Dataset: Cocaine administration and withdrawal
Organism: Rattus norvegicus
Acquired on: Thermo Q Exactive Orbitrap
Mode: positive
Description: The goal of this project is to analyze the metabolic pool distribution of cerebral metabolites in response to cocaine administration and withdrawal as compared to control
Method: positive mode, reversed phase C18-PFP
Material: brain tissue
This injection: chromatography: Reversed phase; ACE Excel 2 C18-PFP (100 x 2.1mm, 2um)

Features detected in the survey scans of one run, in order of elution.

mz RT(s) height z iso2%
480.7 231 1.0e5 1 -
490.1 231 1.0e5 - -
404.1 231 5.6e4 - -
491.8 231 4.7e4 - -
482.4 231 4.5e4 - -
650.6 231 4.3e4 1 -
472.3 231 4.2e4 - -
410.2 231 4.1e4 - -
656.4 231 3.4e4 - -
970.9 231 2.8e4 - -
335.2 232 4.1e4 - -
392.1 232 2.8e4 - -
970.5 232 2.8e4 - -
170.2 232 3.7e4 - -
173.0 233 8.1e4 - -
222.2 233 4.6e4 - -
976.1 233 3.2e4 - -
164.1 233 6.8e4 - -
838.7 233 4.5e4 - -
845.9 233 4.2e4 1 -
190.2 233 3.9e4 - -
437.0 233 3.3e4 1 -
973.3 233 7.8e4 - -
972.4 233 6.9e4 - -
848.3 233 5.8e4 - -
850.2 233 3.4e4 - -
851.9 233 3.3e4 - -
672.4 233 2.9e4 - -
977.4 234 6.2e4 - -
504.4 234 5.0e4 1 24
494.3 234 4.9e4 1 -
224.1 234 4.6e4 - -
852.9 234 3.0e4 - -
97.9 234 7.3e4 - -
502.8 234 6.5e4 - -
513.9 234 6.1e4 - -
980.7 234 3.4e4 - -
795.6 234 3.1e4 - -
995.5 234 3.0e4 - -
798.1 234 2.8e4 - -
868.0 234 2.8e4 - -
306.2 235 1.0e5 1 14
975.7 235 7.9e4 1 -
146.4 235 7.5e4 - -
159.2 235 6.5e4 - -
512.1 235 6.0e4 - -
217.1 235 5.4e4 - -
855.9 235 4.6e4 - -
898.4 235 4.5e4 1 -
191.2 235 4.0e4 - -
274.1 235 3.2e4 - -
974.5 235 2.9e4 - -
642.1 235 2.8e4 - -
813.4 235 2.8e4 - -
293.0 235 5.3e4 - -
294.2 235 5.3e4 - -
963.9 235 5.2e4 1 -
966.2 235 4.1e4 1 -
810.6 235 4.0e4 - -
981.2 235 3.9e4 - -
811.1 235 3.6e4 - -
978.7 235 3.1e4 1 -
828.8 235 3.1e4 - -
918.2 235 3.0e4 - -
844.3 235 3.0e4 1 -
906.6 235 2.9e4 - -
904.7 236 7.7e4 1 -
896.7 236 4.9e4 1 -
985.7 236 4.0e4 1 -
971.4 236 3.8e4 - -
902.1 236 3.6e4 - -
881.5 236 2.8e4 - -
828.2 236 2.8e4 - -
823.1 236 5.3e4 1 -
808.0 236 5.3e4 1 -
317.2 236 4.9e4 - -
772.4 236 4.7e4 - -
526.3 236 4.5e4 - -
789.5 236 4.3e4 - -
900.5 236 3.4e4 - -
997.6 236 2.8e4 - -
534.1 237 1.1e5 - -
836.0 237 9.5e4 1 -
842.0 237 8.3e4 - -
203.1 237 7.7e4 - -
524.8 237 7.6e4 - -
821.3 237 7.2e4 1 -
859.1 237 6.1e4 - -
536.0 237 5.6e4 - -
823.5 237 5.2e4 1 -
318.2 237 5.1e4 - -
902.6 237 4.9e4 - -
886.9 237 4.1e4 - -
895.2 237 4.1e4 - -
843.5 237 3.8e4 - -
869.2 237 3.5e4 1 -
857.9 237 3.3e4 1 -
694.5 237 3.1e4 - -
856.8 237 3.1e4 - -
855.5 237 3.1e4 - -
841.4 237 6.1e4 - -
771.3 237 5.2e4 - -
305.1 237 4.9e4 - -
516.5 237 4.0e4 - -
225.1 237 3.8e4 - -
837.5 237 3.8e4 - -
853.5 237 3.5e4 1 -
864.0 237 3.5e4 - -
814.7 237 3.5e4 - -
893.5 237 3.3e4 - -
870.6 237 2.7e4 - -
770.5 237 4.6e4 - -
839.1 237 2.7e4 - -
862.5 238 3.0e4 - -
242.0 238 4.4e4 - -
241.2 238 2.9e4 - -
546.8 239 4.1e4 - -
557.8 239 3.8e4 - -
879.6 239 3.0e4 - -
548.3 239 2.9e4 - -
298.2 239 5.3e4 - -
299.2 239 4.3e4 - -
538.3 239 3.7e4 1 -
101.2 239 3.5e4 - -
874.2 239 2.8e4 - -
428.4 240 3.3e4 1 -
875.2 240 3.0e4 - -
961.5 240 2.9e4 - -
786.9 240 8.0e4 1 -
936.4 240 6.2e4 - -
785.9 240 6.1e4 - -
790.9 240 4.6e4 - -
992.2 240 3.0e4 1 -
781.6 240 2.9e4 - -
775.5 240 1.0e5 - -
774.5 240 1.0e5 - -
773.6 240 9.7e4 - -
936.9 240 7.5e4 - -
789.0 240 7.4e4 1 -
782.9 240 4.9e4 1 -
917.0 240 4.1e4 - -
721.4 240 2.7e4 1 -
773.8 241 9.0e4 - -
568.9 241 5.8e4 - -
570.2 241 4.4e4 - -
969.5 241 4.0e4 1 -
802.8 241 3.4e4 1 -
982.2 241 3.4e4 - -
974.5 241 3.0e4 - -
807.6 241 2.9e4 - -
728.8 241 2.8e4 - -
957.8 241 1.2e5 1 -
952.4 241 8.1e4 1 -
560.2 241 4.6e4 - -
391.1 241 4.2e4 - -
973.0 241 3.4e4 1 -
981.6 241 3.4e4 - -
959.6 242 5.3e4 - -
996.3 242 3.6e4 - -
976.4 242 3.5e4 - -
268.3 242 2.9e4 - -
965.1 242 2.9e4 - -
916.7 242 4.5e4 1 -
940.2 243 4.0e4 1 -
972.1 243 3.9e4 - -
764.4 243 3.2e4 - -
330.0 243 3.0e4 - -
888.5 243 2.9e4 - -
405.8 243 7.4e4 - -
155.1 243 4.7e4 - -
849.7 243 4.0e4 - -
863.1 243 4.0e4 - -
934.1 243 3.4e4 - -
329.5 243 3.3e4 - -
590.9 243 7.0e4 - -
907.4 243 6.9e4 - -
601.9 243 5.5e4 - -
592.5 243 5.0e4 - -
407.7 243 4.4e4 - -
962.7 243 3.7e4 - -
363.1 243 3.2e4 - -
240.1 243 2.9e4 - -
949.4 243 2.9e4 - -
129.2 244 8.2e4 - -
928.8 244 3.6e4 - -
407.1 244 3.2e4 - -
948.7 244 2.8e4 - -
95.4 244 1.1e5 - -
161.1 244 7.0e4 - -
621.3 244 5.0e4 - -
300.2 244 4.6e4 - -
614.4 245 3.6e4 - -
301.3 245 3.0e4 - -
211.3 245 1.2e5 - -
420.4 245 9.4e4 - -
194.2 245 7.2e4 - -
613.0 245 5.9e4 - -
326.0 245 5.4e4 - -
422.0 245 5.1e4 - -
331.3 245 4.7e4 - -
604.3 245 4.2e4 - -
86.5 245 3.5e4 - -
935.7 245 2.9e4 - -
858.7 246 6.7e4 1 -
861.7 246 5.2e4 1 -
840.1 246 4.5e4 - -
360.3 246 3.9e4 - -
955.7 246 7.6e4 1 -
751.4 246 6.3e4 - -
867.7 246 4.3e4 - -
818.0 246 3.5e4 1 -
855.9 246 3.3e4 1 -
905.5 246 3.3e4 - -
885.3 246 3.0e4 - -
817.3 246 3.0e4 - -
860.0 246 2.8e4 - -
847.8 246 1.1e5 1 -
914.5 246 1.1e5 - -
926.5 246 8.9e4 1 -
913.6 246 8.5e4 - -
745.6 246 5.9e4 1 -
930.7 246 5.8e4 - -
929.6 246 5.7e4 - -
858.0 246 5.4e4 - -
745.1 246 5.2e4 - -
820.6 246 4.9e4 - -
994.3 246 4.4e4 - -
818.3 246 4.1e4 1 -
881.5 246 3.8e4 - -
804.5 246 3.6e4 - -
834.0 246 3.6e4 - -
278.2 246 3.6e4 - -
854.0 246 3.6e4 - -
979.5 246 3.2e4 - -
911.0 246 3.1e4 - -
875.7 246 3.1e4 - -
228.1 246 3.0e4 - -
923.0 246 3.0e4 - -
889.1 246 3.0e4 - -
852.2 246 2.9e4 1 -
856.6 246 2.8e4 - -
915.8 247 1.1e5 1 -
435.1 247 1.1e5 - -
975.4 247 9.1e4 1 25
848.5 247 8.5e4 1 -
879.1 247 7.5e4 - -
874.4 247 7.3e4 - -
893.9 247 6.4e4 1 -
983.0 247 6.2e4 1 -
980.9 247 5.9e4 1 -
989.1 247 5.8e4 1 -
921.4 247 5.6e4 1 -
946.5 247 5.0e4 - -
750.8 247 4.9e4 - -
794.3 247 4.2e4 - -
832.4 247 3.5e4 1 -
799.4 247 3.3e4 - -
830.2 247 3.2e4 - -
912.6 247 3.0e4 - -
429.5 247 3.0e4 - -
423.5 247 2.9e4 - -
925.1 247 2.8e4 - -
813.2 247 9.7e4 1 -
894.8 247 5.6e4 1 -
937.4 247 4.7e4 - -
634.9 247 4.4e4 - -
748.6 247 4.3e4 1 -
898.9 247 3.3e4 1 -
879.5 248 1.0e5 1 -
730.0 248 4.4e4 - -
989.6 248 4.4e4 - -
426.3 248 4.1e4 1 -
436.7 248 3.4e4 - -
902.4 248 3.4e4 - -
842.8 248 3.4e4 - -
835.6 248 3.3e4 - -
892.5 248 3.2e4 - -
888.4 248 3.1e4 - -
845.1 248 3.6e4 - -
450.0 249 8.1e4 - -
444.1 249 5.0e4 - -
315.2 249 4.9e4 - -
346.3 249 4.4e4 - -
451.3 249 3.9e4 1 -
316.2 249 3.7e4 - -
656.9 249 3.6e4 - -
735.2 249 3.4e4 - -
279.1 249 3.1e4 - -
665.5 249 1.1e5 - -
298.3 249 4.8e4 - -
432.6 249 4.6e4 - -
995.5 249 3.6e4 - -
299.3 249 2.8e4 - -
347.3 249 2.8e4 - -
314.3 249 2.8e4 - -
942.4 249 5.1e4 - -
785.7 249 3.0e4 - -
963.7 249 2.9e4 - -
736.0 249 2.8e4 1 -
996.0 250 6.9e4 - -
823.7 250 6.2e4 - -
896.2 250 2.7e4 1 -
687.6 250 1.1e5 - -
224.1 250 6.1e4 - -
466.1 250 6.0e4 - -
885.0 250 6.0e4 - -
447.5 250 5.9e4 - -
452.9 250 3.8e4 1 -
945.5 250 3.7e4 - -
679.0 250 3.3e4 - -
877.5 250 3.2e4 - -
820.8 250 3.1e4 1 -
969.0 250 2.9e4 1 -
939.1 251 8.7e4 - -
814.1 251 7.3e4 - -
826.8 251 7.2e4 1 -
458.8 251 4.6e4 1 -
949.1 251 4.1e4 - -
877.0 251 4.0e4 - -
851.2 251 3.8e4 1 -
960.4 251 3.6e4 - -
821.3 251 3.6e4 - -
893.6 251 3.4e4 - -
789.8 251 3.3e4 1 -
986.4 251 3.0e4 1 -
824.7 251 5.7e4 - -
829.1 251 4.4e4 - -
946.1 251 4.1e4 - -
294.3 251 4.1e4 - -
784.5 251 3.6e4 - -
845.8 251 3.4e4 - -
783.9 251 2.9e4 - -
285.3 251 2.7e4 - -
954.8 252 5.7e4 - -
883.5 252 5.1e4 - -
927.7 252 4.8e4 - -
861.2 252 4.7e4 1 -
886.5 252 4.4e4 1 -
936.8 252 4.4e4 - -
947.5 252 4.3e4 - -
889.7 252 3.7e4 - -
976.3 252 3.5e4 - -
863.4 252 3.5e4 - -
481.1 252 3.3e4 - -
858.2 252 3.1e4 - -
968.4 252 3.0e4 - -
814.6 252 2.9e4 - -
724.8 252 2.8e4 - -
841.8 252 2.7e4 - -
949.7 252 8.9e4 1 -
953.4 252 8.1e4 - -
951.4 252 8.0e4 1 -
709.3 252 7.5e4 - -
286.2 252 6.4e4 - -
710.2 252 5.7e4 - -
886.0 252 5.6e4 1 -
882.9 252 5.6e4 1 -
480.6 252 4.9e4 - -
287.2 252 4.8e4 - -
467.7 252 3.9e4 - -
901.8 252 3.3e4 - -
935.0 252 3.3e4 - -
869.0 252 3.2e4 - -
330.3 252 2.9e4 - -
461.9 252 2.8e4 - -
938.4 252 9.1e4 - -
709.7 252 7.5e4 - -
872.1 252 7.0e4 - -
907.7 252 3.3e4 - -
473.2 252 3.1e4 - -
462.2 252 2.8e4 - -
998.9 253 6.0e4 - -
971.0 253 3.3e4 - -
391.0 253 3.1e4 - -
847.6 253 3.0e4 1 -
495.4 253 7.4e4 - -
488.1 253 4.6e4 1 -
954.1 253 3.0e4 - -
731.6 254 7.8e4 - -
476.6 254 5.5e4 1 -
482.3 254 5.4e4 1 -
914.3 254 4.2e4 - -
502.8 255 6.9e4 1 29
789.2 255 3.2e4 - -
916.7 255 1.2e5 1 -
510.2 255 9.2e4 - -
497.2 255 5.8e4 - -
753.6 255 5.7e4 1 -
503.6 255 3.7e4 - -
491.2 255 5.8e4 1 -
891.3 255 3.0e4 - -
524.8 256 7.5e4 1 -
993.3 256 6.0e4 - -
775.6 256 4.6e4 1 -
996.5 256 3.4e4 - -
984.2 256 1.2e5 - -
986.5 256 1.1e5 1 -
506.0 256 6.1e4 - -
756.3 256 5.1e4 - -
517.6 256 5.0e4 - -
